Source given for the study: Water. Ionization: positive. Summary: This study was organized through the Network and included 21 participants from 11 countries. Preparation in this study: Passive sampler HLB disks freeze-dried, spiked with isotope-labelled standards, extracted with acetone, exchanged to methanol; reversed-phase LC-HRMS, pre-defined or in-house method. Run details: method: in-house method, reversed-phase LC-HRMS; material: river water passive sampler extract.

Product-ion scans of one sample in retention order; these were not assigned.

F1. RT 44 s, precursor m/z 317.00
98.9829|1.000
174.9919|0.209
73.0469|0.161
59.0311|0.101
176.9872|0.101
233.0360|0.080
174.9986|0.063
57.0696|0.060
87.0608|0.060
127.0946|0.060
152.0608|0.060
153.0679|0.060
254.8704|0.060

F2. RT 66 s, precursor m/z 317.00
98.9838|1.000
98.9858|0.448
98.9817|0.346
59.0310|0.252
98.9878|0.205
174.9916|0.157
59.0325|0.145
174.9930|0.124
174.9902|0.105
73.0468|0.104
174.9970|0.070
174.9943|0.070
59.0294|0.054
174.9957|0.053

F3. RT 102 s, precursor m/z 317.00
98.9838|1.000
98.9858|0.463
98.9817|0.278
174.9916|0.228
174.9889|0.194
59.0302|0.182
174.9903|0.180
174.9930|0.179
59.0318|0.149
73.0477|0.148
73.0460|0.115
176.9883|0.113
174.9943|0.097
174.9876|0.081

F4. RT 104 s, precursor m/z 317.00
98.9838|1.000
98.9818|0.299
98.9859|0.288
59.0302|0.183
98.9889|0.127
73.0469|0.085
174.9931|0.085
59.0326|0.061
73.0451|0.061
174.9917|0.060
77.0394|0.048
100.9867|0.048
152.0619|0.048
152.0632|0.048

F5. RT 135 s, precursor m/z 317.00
98.9838|1.000
174.9904|0.126
59.0310|0.114
174.9958|0.099
73.0460|0.098
174.9931|0.098
176.9884|0.083
152.0657|0.056
164.8727|0.056
99.0620|0.053
215.0232|0.042
250.9981|0.042
311.3149|0.042
97.0995|0.031

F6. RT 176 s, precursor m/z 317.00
98.9838|1.000
98.9899|0.190
174.9944|0.135
59.0318|0.124
73.0469|0.093
153.0715|0.080
174.9904|0.068
152.0607|0.067
215.0276|0.067
251.0466|0.053
174.9971|0.041
77.0385|0.040
87.0655|0.040
100.9888|0.040

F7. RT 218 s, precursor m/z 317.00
98.9838|1.000
98.9859|0.486
98.9818|0.282
174.9917|0.162
59.0310|0.138
174.9931|0.116
150.0778|0.092
215.0231|0.092
59.0326|0.069
137.0227|0.069
152.0619|0.069
153.0690|0.069
154.0971|0.069
160.0759|0.069

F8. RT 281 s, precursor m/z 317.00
98.9839|1.000
98.9859|0.467
98.9818|0.288
98.9889|0.133
116.1060|0.086
309.1851|0.074
56.0497|0.066
174.9918|0.061
174.9931|0.054
59.0302|0.053
309.1797|0.047
152.0620|0.046
131.0839|0.046
116.1082|0.040

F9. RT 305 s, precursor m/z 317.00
98.9839|1.000
98.9859|0.453
98.9818|0.376
256.0609|0.087
171.0804|0.074
174.9917|0.074
256.0674|0.074
135.0802|0.062
164.0731|0.062
173.0950|0.062
174.9904|0.062
203.1073|0.062
213.1271|0.062
215.0262|0.062

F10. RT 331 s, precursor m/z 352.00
59.0311|1.000
59.0295|0.424
73.0461|0.383
59.0326|0.277
99.0631|0.155
73.0478|0.142
99.0611|0.136
87.0618|0.134
121.0640|0.133
185.0942|0.132
59.0342|0.128
73.0496|0.120
311.3097|0.117
87.0637|0.114

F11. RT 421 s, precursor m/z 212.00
162.0300|1.000
162.0326|0.832
207.0308|0.717
77.0385|0.644
207.0278|0.532
190.0244|0.501
91.0540|0.497
208.0363|0.492
78.0458|0.461
208.0333|0.397
107.0494|0.387
119.0859|0.365
190.0300|0.343
163.0369|0.342

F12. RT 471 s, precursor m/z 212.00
162.0300|1.000
207.0308|0.687
190.0258|0.675
146.0228|0.661
208.0348|0.579
208.0392|0.539
162.0339|0.497
135.0435|0.446
77.0376|0.442
91.0540|0.435
207.0264|0.433
207.0352|0.432
163.0396|0.392
145.1007|0.298

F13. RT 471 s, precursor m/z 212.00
146.0216|1.000
207.0308|0.883
162.0314|0.799
190.0258|0.693
208.0348|0.569
135.0435|0.527
91.0540|0.502
190.0286|0.499
77.0385|0.493
105.0695|0.482
208.0392|0.472
119.0859|0.456
207.0264|0.442
115.0528|0.374

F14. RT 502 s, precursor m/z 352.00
138.0542|1.000
59.0318|0.766
108.0430|0.756
170.0289|0.692
170.0262|0.690
138.0554|0.674
170.0275|0.577
110.0602|0.514
59.0302|0.471
138.0566|0.468
73.0469|0.457
108.0451|0.394
145.1031|0.389
147.0790|0.384

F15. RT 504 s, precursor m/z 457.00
453.3460|1.000
435.3303|0.463
435.3388|0.394
454.3503|0.344
453.3547|0.322
114.0927|0.259
209.1637|0.259
322.2479|0.238
209.1681|0.199
436.3358|0.173
453.3612|0.173
435.3218|0.163
454.3394|0.159
322.2534|0.152

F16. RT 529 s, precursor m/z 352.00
59.0310|1.000
73.0469|0.708
59.0326|0.669
145.1019|0.424
133.0998|0.422
135.0814|0.415
163.0747|0.389
157.1023|0.370
91.0549|0.369
93.0689|0.368
161.0961|0.368
163.0760|0.363
145.1007|0.341
341.0898|0.339

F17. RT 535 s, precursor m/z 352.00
59.0310|1.000
59.0326|0.470
119.0859|0.464
73.0469|0.453
59.0294|0.440
135.0814|0.418
135.0790|0.392
99.0620|0.375
149.0968|0.373
161.0935|0.361
157.1010|0.357
147.0802|0.355
147.0815|0.355
175.1132|0.353

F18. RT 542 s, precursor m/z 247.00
78.0828|1.000
119.0848|0.609
98.9839|0.563
145.1007|0.558
142.0769|0.503
115.0550|0.466
131.0851|0.453
159.1168|0.434
143.0858|0.425
157.0998|0.423
78.0810|0.419
161.0962|0.413
91.0540|0.407
119.0881|0.405

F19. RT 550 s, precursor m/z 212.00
128.0615|1.000
207.0322|0.602
119.0847|0.600
191.0018|0.564
174.0535|0.544
91.0549|0.532
105.0695|0.532
207.0336|0.518
77.0385|0.459
141.0715|0.444
91.0530|0.413
115.0539|0.399
119.0870|0.396
129.0705|0.377

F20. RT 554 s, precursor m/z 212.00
128.0626|1.000
207.0335|0.817
91.0539|0.618
105.0705|0.603
115.0538|0.572
117.0711|0.571
119.0836|0.522
141.0702|0.505
129.0704|0.493
131.0861|0.485
191.0031|0.459
93.0688|0.441
79.0541|0.436
77.0376|0.433

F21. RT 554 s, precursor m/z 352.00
59.0310|1.000
157.1009|0.595
133.1009|0.568
119.0869|0.533
171.0802|0.468
121.0649|0.466
73.0468|0.461
145.1018|0.459
197.1340|0.455
207.0908|0.448
59.0333|0.447
159.1154|0.434
149.0967|0.418
169.1013|0.397

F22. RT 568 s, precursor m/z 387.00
145.1018|1.000
133.1021|0.928
161.0960|0.867
182.1529|0.806
135.0801|0.803
164.1422|0.803
157.1009|0.796
182.1542|0.752
182.1556|0.742
119.0847|0.739
175.0753|0.737
213.0911|0.728
121.1008|0.723
213.1269|0.671

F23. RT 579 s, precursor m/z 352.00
59.0310|1.000
172.1322|0.833
73.0468|0.559
145.1018|0.546
172.1336|0.511
173.0962|0.494
172.1349|0.465
119.0847|0.439
135.0789|0.417
171.1163|0.412
159.1167|0.399
131.0849|0.386
99.0620|0.378
159.1180|0.373

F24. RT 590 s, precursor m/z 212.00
128.0616|1.000
91.0550|0.633
129.0705|0.556
141.0704|0.528
128.0639|0.524
119.0848|0.504
131.0850|0.501
91.0530|0.470
77.0376|0.455
141.0716|0.452
141.0691|0.404
115.0561|0.403
67.0537|0.384
119.0870|0.378

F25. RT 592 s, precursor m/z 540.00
302.1967|1.000
302.2002|0.575
516.2819|0.543
516.2772|0.516
302.2038|0.406
516.2935|0.348
516.2888|0.320
517.2840|0.312
516.2703|0.299
302.2073|0.284
503.2650|0.236
525.2353|0.232
515.2622|0.230
515.2205|0.226

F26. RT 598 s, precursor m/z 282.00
119.0857|1.000
143.0856|0.651
157.1022|0.549
133.1009|0.542
159.1166|0.510
145.0993|0.503
145.1018|0.472
131.0849|0.468
79.0550|0.456
173.1324|0.433
119.0880|0.423
145.1030|0.422
119.0835|0.421
143.0844|0.420

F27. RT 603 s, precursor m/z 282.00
119.0858|1.000
145.1019|0.637
131.0861|0.631
133.1021|0.600
145.1006|0.587
93.0698|0.525
105.0695|0.507
159.1154|0.484
131.0838|0.451
129.0693|0.443
143.0845|0.437
107.0493|0.432
145.0994|0.424
81.0710|0.419

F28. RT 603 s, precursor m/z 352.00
59.0318|1.000
119.0858|0.684
145.1006|0.479
131.0861|0.474
135.0802|0.472
133.1010|0.454
161.0961|0.447
73.0477|0.430
145.1019|0.428
73.0460|0.407
173.0962|0.375
135.0825|0.373
143.0845|0.371
159.0794|0.365

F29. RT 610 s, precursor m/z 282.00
119.0858|1.000
131.0861|0.813
171.1176|0.615
143.0844|0.572
159.1167|0.563
145.1006|0.530
183.1154|0.522
157.1009|0.502
157.0997|0.501
157.1022|0.500
155.0866|0.483
187.1110|0.482
145.1018|0.480
105.0684|0.447

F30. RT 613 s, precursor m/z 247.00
145.1005|1.000
131.0849|0.797
119.0846|0.750
145.1018|0.738
105.0684|0.701
129.0692|0.612
119.0869|0.606
105.0704|0.589
128.0614|0.584
141.0690|0.580
143.0868|0.570
133.0997|0.523
143.0856|0.513
142.0767|0.505
